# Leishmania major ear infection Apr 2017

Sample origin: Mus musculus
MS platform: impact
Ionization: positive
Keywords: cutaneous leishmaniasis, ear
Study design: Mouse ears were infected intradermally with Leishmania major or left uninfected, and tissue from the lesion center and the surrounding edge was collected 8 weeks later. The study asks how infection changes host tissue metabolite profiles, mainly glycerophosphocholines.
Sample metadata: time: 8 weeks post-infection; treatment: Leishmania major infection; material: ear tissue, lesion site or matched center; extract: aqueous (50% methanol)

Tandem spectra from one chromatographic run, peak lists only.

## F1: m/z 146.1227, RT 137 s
{86.1037 | 1000 / 103.0140 | 271 / 109.0292 | 232 / 133.9914 | 193 / 104.0211 | 182 / 84.9659 | 161 / 142.9873 | 157 / 118.9723 | 104 / 91.0616 | 100 / 97.0091 | 100 / 119.0118 | 96 / 122.0217 | 93 / 123.0231 | 93 / 79.0055 | 89 / 102.0067 | 89 / 78.9952 | 86 / 132.9670 | 86 / 107.0546 | 82 / 86.0136 | 79 / 87.1066 | 79 / 129.0590 | 79 / 100.1178 | 75 / 139.0084 | 75 / 104.0015 | 68}

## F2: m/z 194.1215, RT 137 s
{135.0485 | 1000 / 107.0553 | 545 / 194.1212 | 335 / 84.9668 | 134 / 79.0613 | 130 / 105.0562 | 95 / 186.9373 | 78 / 106.0605 | 70 / 116.9782 | 70 / 95.0591 | 68 / 128.0230 | 66 / 84.0863 | 64 / 98.0701 | 60 / 105.9594 | 60 / 90.9548 | 53 / 170.0732 | 51 / 192.1001 | 51 / 165.0138 | 49 / 168.9286 | 49 / 174.9738 | 49 / 176.0739 | 49 / 185.9366 | 49 / 91.0614 | 47 / 136.9584 | 43 / 146.0184 | 41 / 175.1274 | 41 / 185.0247 | 39 / 77.0458 | 37}

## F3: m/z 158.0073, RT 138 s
{142.9893 | 1000 / 97.0130 | 634 / 79.0036 | 472 / 90.9554 | 441 / 133.9808 | 358 / 106.9984 | 354 / 125.0048 | 291 / 114.9786 | 232 / 97.9995 | 154 / 113.0056 | 146 / 130.0715 | 146 / 111.9729 | 130 / 143.9796 | 130 / 89.0004 | 118 / 85.0737 | 114 / 115.9626 | 114 / 120.0297 | 114 / 134.9863 | 114 / 105.0269 | 106 / 88.9865 | 94 / 104.0008 | 91 / 130.9717 | 87 / 147.0064 | 83 / 150.9805 | 83 / 152.9594 | 83 / 84.9661 | 79 / 116.9352 | 79 / 77.0124 | 75}

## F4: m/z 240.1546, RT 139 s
{110.0781 | 1000 / 175.1229 | 236 / 86.1046 | 233 / 83.0694 | 228 / 93.0513 | 187 / 95.0671 | 166 / 179.0282 | 114 / 162.1073 | 109 / 111.0784 | 101 / 207.1316 | 96 / 143.0027 | 93 / 109.0781 | 91 / 79.0616 | 88 / 81.0281 | 86 / 171.9464 | 86 / 196.1152 | 83 / 215.1236 | 83 / 122.0445 | 78 / 146.9914 | 78 / 130.0536 | 75 / 130.0941 | 73 / 107.0032 | 70 / 145.1289 | 70 / 149.0490 | 70 / 208.9960 | 70 / 120.0620 | 67 / 142.0226 | 67 / 116.0916 | 65}

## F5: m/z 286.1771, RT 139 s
{84.0876 | 1000 / 110.0775 | 484 / 234.9552 | 442 / 84.0506 | 343 / 263.9065 | 261 / 146.0674 | 210 / 86.1067 | 207 / 129.1068 | 201 / 158.0995 | 198 / 281.9194 | 193 / 141.0725 | 190 / 120.0888 | 167 / 136.0822 | 167 / 85.0935 | 161 / 197.1086 | 136 / 190.1314 | 122 / 231.0373 | 122 / 103.0609 | 113 / 246.0862 | 113 / 95.0664 | 110 / 142.0397 | 108 / 240.1083 | 108 / 130.0931 | 105 / 91.0586 | 102 / 195.1201 | 102 / 98.9812 | 96 / 123.1191 | 94 / 182.0869 | 94}

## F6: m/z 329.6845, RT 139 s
{84.0872 | 1000 / 86.1039 | 975 / 84.0511 | 801 / 110.0771 | 578 / 129.1076 | 370 / 263.9053 | 326 / 120.0856 | 292 / 112.0937 | 211 / 111.0821 | 197 / 136.0793 | 188 / 85.0896 | 166 / 102.0616 | 132 / 217.1227 | 125 / 156.0858 | 120 / 85.0581 | 111 / 83.0679 | 97 / 168.1084 | 95 / 227.1420 | 91 / 122.0724 | 89 / 104.0616 | 88 / 261.1236 | 88 / 94.0713 | 84 / 169.1150 | 82 / 175.1259 | 82 / 119.0539 | 81 / 227.1065 | 81 / 115.0920 | 77 / 120.0595 | 75}

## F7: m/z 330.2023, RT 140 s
{84.0877 | 1000 / 86.1029 | 419 / 110.0780 | 329 / 129.1081 | 310 / 84.0510 | 292 / 217.1206 | 212 / 83.0678 | 156 / 102.0620 | 152 / 120.0864 | 128 / 85.0928 | 110 / 95.0667 | 109 / 263.9081 | 100 / 116.0782 | 82 / 159.0976 | 79 / 112.0921 | 78 / 130.1116 | 71 / 82.0705 | 69 / 130.0892 | 69 / 229.1566 | 67 / 125.0810 | 62 / 222.1294 | 62 / 292.2001 | 62 / 130.0681 | 61 / 168.0643 | 61 / 330.2011 | 61 / 254.1715 | 60 / 155.0868 | 59 / 173.1358 | 57}

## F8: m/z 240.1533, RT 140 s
{84.0881 | 1000 / 110.0774 | 961 / 102.0982 | 564 / 85.0907 | 265 / 87.1127 | 239 / 123.1243 | 226 / 160.0735 | 226 / 120.0840 | 222 / 178.1447 | 171 / 128.1160 | 150 / 162.0990 | 150 / 171.0466 | 145 / 235.1091 | 141 / 174.9901 | 132 / 158.0988 | 128 / 214.9282 | 128 / 121.1091 | 120 / 176.0260 | 120 / 81.0522 | 115 / 89.0645 | 115 / 136.0663 | 111 / 143.0040 | 111 / 223.0091 | 111 / 227.8823 | 111 / 237.1285 | 111 / 125.0776 | 107 / 82.0750 | 103 / 169.9106 | 103}

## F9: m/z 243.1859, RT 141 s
{84.0881 | 1000 / 102.0967 | 406 / 81.0769 | 212 / 85.0357 | 210 / 123.1239 | 192 / 86.1006 | 188 / 120.0891 | 151 / 85.0909 | 133 / 110.0812 | 131 / 173.0282 | 127 / 129.1066 | 111 / 99.0518 | 103 / 110.0428 | 101 / 84.0493 | 87 / 87.0659 | 79 / 81.0639 | 77 / 130.0898 | 77 / 151.1239 | 73 / 82.0357 | 71 / 83.0935 | 65 / 145.0517 | 65 / 159.0985 | 63 / 175.1226 | 61 / 79.0615 | 59 / 172.9534 | 59 / 114.1013 | 57 / 176.0523 | 57 / 83.0659 | 55}

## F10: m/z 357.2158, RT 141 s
{84.0885 | 1000 / 110.0776 | 580 / 86.1030 | 533 / 120.0863 | 245 / 129.1077 | 199 / 84.0527 | 145 / 130.0894 | 112 / 204.1367 | 96 / 98.0682 | 95 / 245.1188 | 91 / 156.0809 | 90 / 127.0936 | 88 / 155.0927 | 82 / 195.1124 | 81 / 95.0667 | 80 / 136.0802 | 79 / 102.0968 | 78 / 181.1031 | 78 / 103.0633 | 74 / 111.0940 | 73 / 225.0959 | 72 / 215.1538 | 71 / 111.0654 | 70 / 130.1099 | 67 / 213.1377 | 67 / 112.0931 | 66 / 102.0624 | 62 / 116.0953 | 62}

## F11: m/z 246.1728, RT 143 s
{85.0353 | 1000 / 86.1019 | 167 / 84.0887 | 122 / 246.1738 | 104 / 86.0382 | 78 / 144.1100 | 54 / 129.1047 | 37 / 187.1017 | 35 / 85.0737 | 28 / 235.1237 | 28 / 103.0373 | 24 / 84.0509 | 23 / 144.0493 | 22 / 170.0782 | 22}

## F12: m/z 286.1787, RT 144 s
{84.0871 | 1000 / 110.0772 | 903 / 83.0672 | 342 / 86.1039 | 319 / 81.0789 | 270 / 103.0594 | 257 / 84.0528 | 239 / 143.1223 | 222 / 93.0497 | 149 / 159.0920 | 147 / 156.0696 | 145 / 111.0839 | 139 / 184.0895 | 127 / 120.0867 | 125 / 229.1620 | 122 / 95.0681 | 98 / 125.0755 | 98 / 82.0586 | 96 / 178.1394 | 96 / 112.0872 | 89 / 116.0760 | 85 / 163.1208 | 85 / 251.1511 | 85 / 171.0998 | 79 / 147.1411 | 73 / 186.0836 | 71 / 117.0432 | 70 / 252.9641 | 70}

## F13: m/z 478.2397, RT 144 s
{84.0877 | 1000 / 129.1076 | 626 / 86.1037 | 477 / 84.0515 | 362 / 120.0866 | 288 / 110.0777 | 245 / 102.0602 | 176 / 136.0806 | 110 / 213.0925 | 81 / 116.0773 | 70 / 115.0951 | 66 / 185.0979 | 65 / 112.0931 | 60 / 95.0680 | 56 / 237.1356 | 50 / 91.0608 | 49 / 127.0913 | 47 / 130.1070 | 47 / 215.1410 | 45 / 173.0978 | 45 / 88.0461 | 44 / 478.2372 | 43 / 101.1142 | 42 / 139.0943 | 42 / 226.1227 | 42 / 130.0722 | 40 / 85.0903 | 40 / 85.0490 | 39}

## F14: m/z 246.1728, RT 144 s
{85.0359 | 1000 / 86.1020 | 133 / 246.1720 | 127 / 84.0879 | 85 / 187.1029 | 77 / 86.0395 | 57 / 144.1073 | 49 / 120.0889 | 44 / 234.8307 | 32 / 174.0553 | 31 / 84.0522 | 29 / 197.2002 | 25 / 181.1489 | 24 / 175.1288 | 24 / 129.0844 | 23 / 105.0800 | 22 / 157.0730 | 22 / 84.0706 | 20 / 243.0824 | 20}

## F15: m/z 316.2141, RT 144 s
{102.0977 | 1000 / 84.0876 | 520 / 81.0778 | 267 / 123.1217 | 171 / 86.1032 | 156 / 115.0456 | 113 / 128.1135 | 107 / 129.1124 | 107 / 110.0772 | 102 / 87.0516 | 81 / 120.0858 | 79 / 84.0525 | 69 / 79.0620 | 64 / 85.0932 | 55 / 316.2143 | 48 / 95.0888 | 39 / 156.1060 | 38 / 119.0561 | 36 / 170.0631 | 35 / 91.0600 | 34 / 83.0657 | 33 / 104.0586 | 32 / 173.0996 | 31 / 111.0801 | 31 / 159.1166 | 31 / 87.1036 | 29 / 101.0304 | 29 / 152.0816 | 28}

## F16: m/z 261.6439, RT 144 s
{84.0886 | 1000 / 120.0868 | 288 / 130.0898 | 142 / 84.0504 | 128 / 158.0624 | 128 / 79.0617 | 123 / 130.0678 | 107 / 129.1078 | 99 / 96.0689 | 93 / 143.0504 | 84 / 142.9928 | 70 / 234.9575 | 70 / 146.0743 | 66 / 170.0693 | 66 / 183.0300 | 66 / 104.0610 | 64 / 105.0593 | 64 / 122.9937 | 62 / 184.9703 | 62 / 103.0623 | 60 / 183.9142 | 60 / 173.0084 | 58 / 211.7919 | 58 / 122.1025 | 56 / 74.9826 | 54 / 123.0520 | 54 / 239.0634 | 54 / 86.1035 | 53}

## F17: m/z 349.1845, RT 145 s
{349.1849 | 1000 / 84.0883 | 656 / 110.0778 | 563 / 86.1030 | 408 / 120.0863 | 371 / 129.1078 | 223 / 132.0858 | 126 / 103.0640 | 112 / 111.0808 | 112 / 178.1356 | 103 / 174.0010 | 99 / 121.0889 | 97 / 185.0969 | 95 / 183.1523 | 92 / 263.1542 | 92 / 95.0662 | 88 / 130.9290 | 81 / 88.0458 | 79 / 180.0682 | 79 / 228.1752 | 79 / 136.0812 | 77 / 187.1106 | 77 / 130.0895 | 76 / 269.1463 | 76 / 115.0933 | 74 / 84.0511 | 72 / 137.0137 | 68 / 169.1412 | 68}

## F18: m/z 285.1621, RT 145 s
{110.0764 | 1000 / 84.0862 | 995 / 86.1033 | 958 / 95.0678 | 346 / 93.0535 | 313 / 178.1397 | 313 / 210.0708 | 285 / 182.0880 | 234 / 83.0680 | 229 / 180.0726 | 224 / 203.0045 | 201 / 129.1064 | 192 / 175.1283 | 192 / 135.0964 | 187 / 197.0947 | 187 / 112.1078 | 168 / 160.0304 | 168 / 228.1030 | 159 / 86.9997 | 154 / 108.0895 | 154 / 120.0831 | 154 / 142.0735 | 154 / 145.0614 | 154 / 156.0660 | 154 / 114.9736 | 150 / 110.0459 | 140 / 159.0981 | 140 / 181.1294 | 140}

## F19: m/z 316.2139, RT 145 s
{102.0985 | 1000 / 84.0877 | 535 / 81.0772 | 373 / 316.2170 | 238 / 86.1020 | 217 / 120.0866 | 145 / 115.0449 | 125 / 110.0780 | 99 / 85.0923 | 92 / 123.1220 | 91 / 103.0637 | 88 / 85.0381 | 78 / 84.0502 | 71 / 128.1133 | 67 / 156.1123 | 62 / 111.0750 | 60 / 192.0208 | 57 / 83.0696 | 56 / 201.1268 | 55 / 93.0789 | 52 / 229.1555 | 51 / 129.1048 | 48 / 199.0310 | 48 / 187.0459 | 47 / 284.1054 | 44 / 79.0781 | 43 / 237.1442 | 43 / 158.1020 | 42}

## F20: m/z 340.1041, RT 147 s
{164.0746 | 1000 / 162.0582 | 535 / 86.1027 | 263 / 84.0880 | 247 / 122.0643 | 207 / 85.0344 | 203 / 84.0529 | 153 / 120.0852 | 128 / 116.0561 | 113 / 110.0775 | 112 / 146.0560 | 110 / 163.0632 | 97 / 123.0695 | 87 / 119.0526 | 85 / 83.0672 | 83 / 228.0701 | 78 / 98.0657 | 77 / 165.0787 | 77 / 90.1198 | 73 / 340.1052 | 73 / 99.0132 | 70 / 145.0541 | 70 / 188.0681 | 70 / 103.0593 | 68 / 177.1113 | 67 / 91.0625 | 65 / 240.0741 | 65 / 307.1119 | 63}

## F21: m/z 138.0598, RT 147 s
{138.0610 | 1000 / 96.0537 | 240 / 108.0528 | 121 / 78.0413 | 100 / 93.0515 | 92 / 102.9758 | 60 / 79.0492 | 58 / 121.0391 | 58 / 117.9669 | 54 / 80.0583 | 48 / 120.9607 | 48 / 95.0923 | 44 / 124.0389 | 44 / 92.0561 | 42 / 121.0289 | 42 / 110.0317 | 23}

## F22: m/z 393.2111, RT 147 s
{84.0878 | 1000 / 120.0876 | 829 / 393.2108 | 824 / 110.0760 | 719 / 86.1037 | 668 / 136.0802 | 377 / 84.0518 | 324 / 119.0535 | 274 / 229.1597 | 236 / 129.1063 | 231 / 96.0510 | 161 / 111.0837 | 158 / 137.0832 | 151 / 102.0601 | 143 / 155.0862 | 136 / 95.0693 | 123 / 187.1069 | 123 / 91.0590 | 121 / 88.0443 | 111 / 107.0565 | 106 / 175.0901 | 106 / 210.0313 | 103 / 267.0783 | 103 / 280.1717 | 103 / 182.1379 | 101 / 201.1285 | 101 / 261.0898 | 101 / 151.0165 | 98}

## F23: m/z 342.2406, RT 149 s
{229.1557 | 1000 / 86.1031 | 883 / 164.0743 | 554 / 120.0854 | 488 / 84.0496 | 418 / 129.1048 | 413 / 342.2391 | 380 / 84.0830 | 357 / 205.0197 | 235 / 110.0787 | 225 / 113.0348 | 188 / 290.1100 | 188 / 257.0482 | 183 / 98.9781 | 178 / 216.1422 | 169 / 330.0950 | 169 / 122.0620 | 160 / 76.0315 | 155 / 267.0569 | 155 / 338.0947 | 155 / 148.0792 | 150 / 82.0714 | 146 / 115.0913 | 146 / 170.9648 | 146 / 184.0902 | 146 / 87.1082 | 141 / 96.0871 | 141 / 121.0977 | 141}

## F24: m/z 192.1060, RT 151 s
{192.1062 | 1000 / 150.0967 | 329 / 107.0790 | 170 / 149.0883 | 129 / 134.0659 | 115 / 108.0867 | 93 / 151.1007 | 37 / 181.0754 | 33 / 135.0738 | 31 / 132.0457 | 28 / 91.0402 | 26 / 135.0363 | 25 / 140.0475 | 25 / 85.0544 | 23 / 108.0616 | 23 / 174.0973 | 23 / 106.0709 | 21 / 146.0695 | 20 / 152.1003 | 20 / 164.1120 | 20 / 142.0187 | 19 / 110.0672 | 18 / 95.0571 | 16 / 136.0500 | 16 / 182.0812 | 16 / 91.0617 | 15 / 120.0888 | 15 / 98.0042 | 14}

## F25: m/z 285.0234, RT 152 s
{92.0561 | 1000 / 108.0511 | 596 / 156.0156 | 270 / 110.0648 | 140 / 80.0567 | 130 / 130.0228 | 109 / 93.0590 | 94 / 285.0244 | 55 / 109.0534 | 42 / 120.0606 | 29 / 215.1296 | 25 / 81.0759 | 24}

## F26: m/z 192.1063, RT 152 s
{192.1089 | 1000 / 150.1012 | 345 / 134.0651 | 223 / 108.0833 | 144 / 91.0635 | 128 / 172.9789 | 107 / 149.0889 | 102 / 128.9847 | 84 / 174.0946 | 79 / 105.0741 | 73 / 130.0752 | 71 / 163.0308 | 68 / 95.0188 | 65 / 116.9703 | 65 / 150.0063 | 65 / 116.9918 | 63 / 171.0337 | 60 / 175.1003 | 58 / 107.0796 | 55 / 74.9382 | 50 / 91.0511 | 44 / 123.9665 | 42 / 157.0766 | 42}

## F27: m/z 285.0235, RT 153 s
{92.0563 | 1000 / 108.0502 | 685 / 156.0163 | 261 / 110.0660 | 204 / 80.0569 | 79 / 109.0527 | 61 / 93.0579 | 57 / 120.0612 | 46 / 285.0202 | 44 / 130.0226 | 43 / 132.0160 | 23}

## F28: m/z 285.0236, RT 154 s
{92.0563 | 1000 / 108.0508 | 843 / 156.0168 | 247 / 110.0663 | 160 / 80.0569 | 118 / 93.0597 | 94 / 130.0225 | 71 / 120.0597 | 53 / 285.0260 | 37 / 109.0552 | 31 / 157.0203 | 24}

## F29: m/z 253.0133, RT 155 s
{177.0152 | 1000 / 253.0136 | 184 / 207.9965 | 136 / 178.0066 | 100 / 235.9865 | 88 / 122.0158 | 82 / 164.0220 | 78 / 193.9548 | 72 / 92.0556 | 64 / 168.0063 | 64 / 91.0619 | 60 / 149.0256 | 60 / 121.0684 | 56 / 186.9436 | 56 / 77.0125 | 54 / 159.0168 | 54 / 166.0042 | 54 / 119.0900 | 50 / 184.9361 | 50 / 122.9965 | 48 / 183.9165 | 46 / 84.9797 | 42 / 95.0205 | 40 / 234.9555 | 38 / 153.0039 | 36 / 176.9404 | 36 / 190.9643 | 36 / 172.9999 | 34}

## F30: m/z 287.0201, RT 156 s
{92.0562 | 1000 / 108.0499 | 636 / 110.0658 | 222 / 156.0161 | 206 / 130.0191 | 124 / 109.0529 | 66 / 80.0558 | 58 / 154.1326 | 58 / 287.0160 | 50 / 238.9895 | 48 / 113.0669 | 47 / 179.0191 | 47 / 93.0588 | 42 / 238.9627 | 42 / 266.8649 | 42 / 139.0096 | 39 / 91.0630 | 38 / 254.0793 | 38 / 241.9507 | 37 / 132.0170 | 35 / 157.0198 | 35 / 285.0021 | 35 / 89.0463 | 34 / 158.0038 | 34 / 234.9536 | 32 / 257.0121 | 32 / 178.9968 | 29 / 94.0455 | 28}
